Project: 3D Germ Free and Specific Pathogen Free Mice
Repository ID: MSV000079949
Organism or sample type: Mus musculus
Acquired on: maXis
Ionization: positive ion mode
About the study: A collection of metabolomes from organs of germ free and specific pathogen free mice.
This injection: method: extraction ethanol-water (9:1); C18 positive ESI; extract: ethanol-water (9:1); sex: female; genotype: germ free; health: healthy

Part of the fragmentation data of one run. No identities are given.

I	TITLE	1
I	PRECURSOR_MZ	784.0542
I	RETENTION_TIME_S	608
(124.094, 999), (663.452, 296), (117.094, 201), (175.135, 194)
(206.144, 190), (123.094, 179), (782.553, 177), (186.125, 174)
(664.454, 169), (493.300, 160), (115.080, 159), (184.076, 145)
(233.181, 145), (273.197, 143), (447.293, 127), (607.383, 119)
(215.143, 115), (126.120, 113), (395.362, 111), (196.145, 102)
(331.727, 100), (349.263, 94), (563.461, 94), (280.153, 93)
(408.161, 93), (371.246, 91), (563.371, 91), (125.079, 90)
$$$$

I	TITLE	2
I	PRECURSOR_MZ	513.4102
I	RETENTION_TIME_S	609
(513.411, 999), (411.262, 84), (365.327, 75), (308.809, 74)
(336.796, 69), (399.114, 68), (193.197, 65), (408.799, 65)
(167.118, 63), (495.732, 63), (179.092, 62), (291.943, 62)
(440.373, 61), (176.075, 60), (309.089, 60), (500.341, 59)
(507.499, 59), (511.348, 56), (195.097, 55), (240.237, 55)
(135.126, 54), (205.155, 52), (379.780, 52), (169.105, 51)
(363.218, 51), (463.072, 51), (469.330, 51), (231.135, 50)
$$$$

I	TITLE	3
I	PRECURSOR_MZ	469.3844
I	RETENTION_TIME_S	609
(469.383, 999), (467.230, 155), (225.220, 151), (184.889, 113)
(142.128, 110), (467.805, 106), (283.233, 101), (394.363, 93)
(129.059, 91), (214.093, 89), (466.436, 89), (227.166, 88)
(411.177, 88), (168.984, 86), (191.026, 86), (379.338, 82)
(394.659, 79), (417.043, 79), (337.175, 76), (239.148, 70)
(466.406, 70), (286.807, 69), (428.351, 69), (225.088, 67)
(235.888, 65), (429.335, 65), (467.265, 65), (409.257, 62)
$$$$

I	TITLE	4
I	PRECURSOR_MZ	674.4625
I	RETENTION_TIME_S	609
(674.461, 999), (239.093, 313), (237.082, 273), (255.090, 180)
(265.155, 166), (193.092, 163), (292.123, 163), (266.169, 161)
(369.216, 161), (312.878, 159), (617.424, 154), (310.282, 152)
(221.089, 149), (293.157, 149), (276.189, 147), (305.114, 147)
(562.356, 147), (202.999, 145), (209.089, 140), (330.247, 140)
(162.041, 138), (257.102, 138), (87.053, 135), (209.114, 135)
(275.142, 135), (215.795, 133), (308.151, 131), (227.136, 128)
$$$$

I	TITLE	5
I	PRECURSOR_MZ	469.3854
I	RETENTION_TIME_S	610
(469.386, 999), (95.092, 29), (150.073, 29), (125.097, 28)
(223.214, 26), (387.352, 26), (109.104, 26), (104.981, 25)
(284.825, 25), (97.106, 24), (78.052, 23), (280.937, 23)
(467.300, 21), (135.089, 21), (142.076, 21), (467.380, 21)
(425.280, 21), (425.317, 19), (318.927, 19), (353.663, 18)
(467.790, 18), (365.210, 17), (363.779, 16), (392.896, 16)
(267.030, 16), (324.840, 15), (411.013, 15), (403.315, 15)
$$$$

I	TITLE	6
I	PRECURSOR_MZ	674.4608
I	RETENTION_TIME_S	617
(674.462, 999), (294.138, 363), (335.217, 358), (421.256, 344)
(293.176, 299), (391.283, 249), (250.143, 179), (671.471, 164)
(166.104, 153), (248.133, 125), (295.139, 123), (253.110, 122)
(614.425, 121), (336.228, 110), (96.071, 107), (109.085, 98)
(214.131, 98), (423.269, 98), (477.314, 98), (281.133, 96)
(188.109, 94), (442.266, 91), (392.282, 89), (533.384, 89)
(672.950, 89), (239.099, 87), (335.040, 87), (178.109, 86)
$$$$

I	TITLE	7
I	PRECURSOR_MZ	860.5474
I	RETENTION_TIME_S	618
(860.553, 999), (856.568, 125), (415.159, 116), (858.525, 110)
(801.522, 108), (527.295, 86), (553.002, 75), (620.294, 75)
(800.535, 74), (313.156, 67), (499.271, 66), (355.119, 65)
(435.196, 65), (564.237, 65), (858.591, 64), (190.908, 63)
(316.210, 63), (474.846, 62), (805.502, 62), (388.257, 61)
(380.222, 60), (581.238, 60), (744.489, 60), (184.892, 59)
(415.227, 58), (215.172, 57), (268.177, 57), (471.227, 56)
$$$$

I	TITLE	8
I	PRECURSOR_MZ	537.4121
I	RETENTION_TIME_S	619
(537.412, 999), (282.279, 181), (255.158, 148), (381.796, 105)
(261.208, 92), (535.318, 92), (377.293, 89), (371.165, 88)
(274.816, 86), (197.124, 82), (177.089, 79), (204.120, 79)
(363.097, 74), (143.075, 72), (329.190, 72), (140.083, 69)
(326.824, 69), (335.266, 68), (421.267, 68), (425.243, 68)
(493.332, 68), (309.166, 67), (474.356, 67), (453.781, 66)
(534.310, 66), (164.934, 62), (419.356, 62), (427.792, 62)
$$$$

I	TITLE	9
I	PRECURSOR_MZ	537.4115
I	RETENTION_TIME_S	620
(537.411, 999), (282.283, 239), (255.151, 163), (336.809, 149)
(281.298, 134), (534.412, 108), (381.188, 105), (203.065, 103)
(290.086, 98), (371.177, 96), (197.116, 92), (343.824, 92)
(371.022, 90), (325.794, 89), (212.022, 87), (117.102, 84)
(259.118, 84), (143.985, 83), (318.860, 83), (485.531, 83)
(299.307, 82), (422.289, 82), (239.265, 80), (321.146, 80)
(471.379, 80), (137.097, 77), (206.878, 77), (242.291, 77)
$$$$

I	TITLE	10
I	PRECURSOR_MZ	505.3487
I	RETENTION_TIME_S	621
(505.352, 999), (393.230, 534), (503.281, 373), (457.277, 234)
(457.307, 213), (394.228, 200), (221.078, 134), (341.203, 129)
(502.429, 127), (395.218, 125), (169.105, 123), (263.152, 123)
(424.132, 119), (449.274, 119), (244.844, 115), (308.153, 111)
(411.367, 108), (337.172, 106), (400.243, 104), (503.429, 104)
(331.212, 100), (339.164, 98), (445.339, 98), (305.219, 96)
(306.811, 96), (458.284, 96), (342.195, 94), (365.221, 94)
$$$$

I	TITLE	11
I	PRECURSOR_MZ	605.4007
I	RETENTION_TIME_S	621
(605.401, 999), (603.404, 454), (225.074, 308), (321.121, 285)
(322.164, 275), (233.123, 218), (421.247, 196), (279.194, 190)
(97.036, 180), (493.409, 165), (409.329, 163), (207.139, 160)
(308.155, 156), (357.997, 156), (493.281, 154), (388.292, 150)
(133.091, 148), (265.029, 146), (194.127, 139), (469.369, 137)
(199.116, 135), (335.269, 135), (382.287, 135), (422.275, 135)
(220.133, 133), (168.122, 131), (206.118, 127), (251.203, 127)
$$$$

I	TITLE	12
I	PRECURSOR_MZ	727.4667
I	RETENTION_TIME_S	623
(685.436, 999), (686.435, 324), (727.469, 275), (87.052, 258)
(200.122, 188), (359.205, 178), (513.368, 169), (687.444, 158)
(725.494, 141), (339.288, 139), (117.104, 134), (267.175, 134)
(521.526, 129), (351.270, 124), (367.103, 124), (397.226, 118)
(149.139, 115), (167.882, 115), (539.394, 113), (645.032, 108)
(413.264, 106), (591.387, 104), (610.460, 104), (686.631, 104)
(97.112, 103), (301.196, 103), (311.224, 103), (603.169, 103)
$$$$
